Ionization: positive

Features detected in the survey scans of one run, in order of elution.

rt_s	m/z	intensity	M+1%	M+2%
902	692.704	3.7e1	-	-
902	383.221	3.7e1	-	-
903	426.410	1.3e2	-	-
903	623.629	8.7e1	-	-
903	377.313	3.6e1	-	-
903	621.616	1.1e2	-	-
903	555.570	8.6e1	-	-
903	433.355	7.7e1	-	-
903	499.407	7.0e1	-	-
903	643.262	5.6e1	-	-
903	671.621	4.9e1	-	-
903	351.282	4.4e1	-	-
903	381.328	4.3e1	-	-
903	327.277	3.6e1	-	-
904	596.614	1.4e2	-	-
904	425.390	9.8e1	-	-
904	446.377	9.3e1	-	-
904	485.395	7.6e1	-	-
904	684.628	6.9e1	-	-
904	638.568	6.7e1	-	-
904	661.632	5.7e1	-	-
904	663.656	5.6e1	-	-
904	657.611	5.0e1	-	-
904	286.913	4.7e1	-	-
904	651.672	4.5e1	-	-
904	644.610	1.2e2	-	-
904	485.486	1.0e2	-	-
904	617.587	9.5e1	-	-
904	702.537	8.8e1	-	-
904	380.333	8.1e1	-	-
904	241.892	6.5e1	-	-
904	746.569	5.9e1	-	-
904	224.996	4.5e1	-	-
904	716.548	4.4e1	-	-
905	442.441	1.6e2	-	-
905	514.445	1.3e2	-	-
905	601.550	8.9e1	-	-
905	611.638	8.1e1	-	-
905	675.657	5.1e1	-	-
905	1241.535	4.6e1	91	-
905	598.634	4.6e1	-	-
905	382.349	4.3e1	-	-
905	583.480	4.0e1	-	-
905	702.697	3.8e1	-	-
905	453.423	1.7e2	-	-
905	568.476	7.5e1	-	-
905	313.913	7.2e1	-	-
905	407.347	6.3e1	-	-
906	565.552	1.7e2	-	-
906	410.367	1.5e2	-	-
906	141.989	1.3e2	-	-
906	591.562	1.3e2	-	-
906	451.410	1.3e2	-	-
906	391.301	9.5e1	-	-
906	541.562	8.4e1	-	-
906	676.671	6.6e1	-	-
906	102.511	3.6e1	-	-
906	511.505	1.7e2	-	-
906	596.605	1.6e2	-	-
906	593.584	1.5e2	-	-
906	554.455	9.4e1	-	-
906	284.919	8.6e1	-	-
906	665.673	4.1e1	-	-
907	145.962	8.1e1	-	-
907	513.420	7.7e1	-	-
907	165.995	6.0e1	-	-
907	542.573	5.3e1	-	-
907	245.889	4.9e1	-	-
907	747.575	4.2e1	-	-
907	804.600	3.8e1	-	-
907	687.671	3.8e1	-	-
907	526.441	1.5e2	-	-
907	650.649	1.2e2	-	-
907	662.663	1.1e2	-	-
907	670.622	9.3e1	-	-
907	585.514	8.8e1	-	-
907	584.616	5.7e1	-	-
908	113.021	1.4e2	-	-
908	458.478	7.5e1	-	-
908	472.402	7.3e1	-	-
908	583.494	6.3e1	-	-
908	571.499	1.1e2	-	-
908	672.637	9.4e1	57	-
908	440.352	8.5e1	-	-
908	115.970	8.1e1	-	-
908	629.572	7.8e1	-	-
908	443.447	7.7e1	-	-
908	661.646	6.7e1	-	-
908	514.544	5.3e1	-	-
908	158.971	5.3e1	-	-
908	138.988	4.5e1	-	-
909	529.453	1.4e2	-	-
909	243.894	1.0e2	-	-
909	656.607	1.0e2	-	-
909	461.391	8.9e1	-	-
909	643.595	7.1e1	-	-
909	406.352	6.1e1	-	-
909	444.366	5.6e1	-	-
909	659.519	5.1e1	-	-
909	692.698	5.0e1	-	-
